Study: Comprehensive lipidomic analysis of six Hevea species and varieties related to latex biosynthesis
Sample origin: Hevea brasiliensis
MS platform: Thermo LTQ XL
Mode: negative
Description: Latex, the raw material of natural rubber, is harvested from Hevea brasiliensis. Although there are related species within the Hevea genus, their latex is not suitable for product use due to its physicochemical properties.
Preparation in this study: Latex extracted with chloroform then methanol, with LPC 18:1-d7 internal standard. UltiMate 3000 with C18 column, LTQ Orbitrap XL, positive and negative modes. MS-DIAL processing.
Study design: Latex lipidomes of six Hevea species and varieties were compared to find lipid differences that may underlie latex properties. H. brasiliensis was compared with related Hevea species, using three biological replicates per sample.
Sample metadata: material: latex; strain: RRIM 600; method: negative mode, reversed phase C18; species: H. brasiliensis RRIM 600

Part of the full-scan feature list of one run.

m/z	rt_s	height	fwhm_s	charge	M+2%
830.6	1112	3.0e3	18	-	-
233.2	1116	8.0e3	185	-	-
485.3	1116	4.1e3	101	-	-
1006.6	1116	2.5e3	18	-	-
673.5	1119	7.8e3	30	1	-
1175.8	1123	1.0e5	19	1	-
1221.8	1123	8.9e4	19	1	-
1238.8	1123	3.4e4	19	1	-
1211.8	1123	3.2e4	16	1	-
989.6	1123	1.1e4	26	1	-
699.5	1135	4.2e4	38	1	-
767.5	1139	6.6e3	42	1	-
762.5	1139	3.2e3	13	-	-
797.5	1139	2.1e3	34	-	-
784.5	1144	3.9e3	38	-	-
697.5	1148	4.9e3	55	-	-
814.6	1148	4.7e3	18	1	-
804.6	1148	3.4e3	9	-	-
789.2	1148	1.6e4	45	-	-
701.5	1148	3.4e3	47	-	-
1129.3	1153	7.9e3	147	-	-
729.1	1157	2.4e3	19	-	-
593.2	1170	1.2e4	372	-	-
1122.3	1172	2.6e3	32	-	-
425.1	1175	4.4e3	68	-	-
991.7	1179	1.2e4	16	1	-
543.0	1187	5.0e3	21	-	-
769.5	1193	6.1e3	27	-	-
786.5	1193	2.9e3	24	-	-
701.5	1195	2.8e4	30	1	-
594.2	1196	5.1e3	327	-	-
860.6	1196	4.8e3	14	-	-
233.2	1197	7.1e3	56	-	-
850.6	1197	2.6e3	13	-	-
681.5	1197	2.5e3	15	-	-
993.7	1217	6.2e3	14	1	-
250.2	1225	2.8e3	37	-	-
295.0	1228	2.5e3	13	-	-
1122.3	1231	3.3e3	50	-	-
874.7	1233	3.6e3	12	-	-
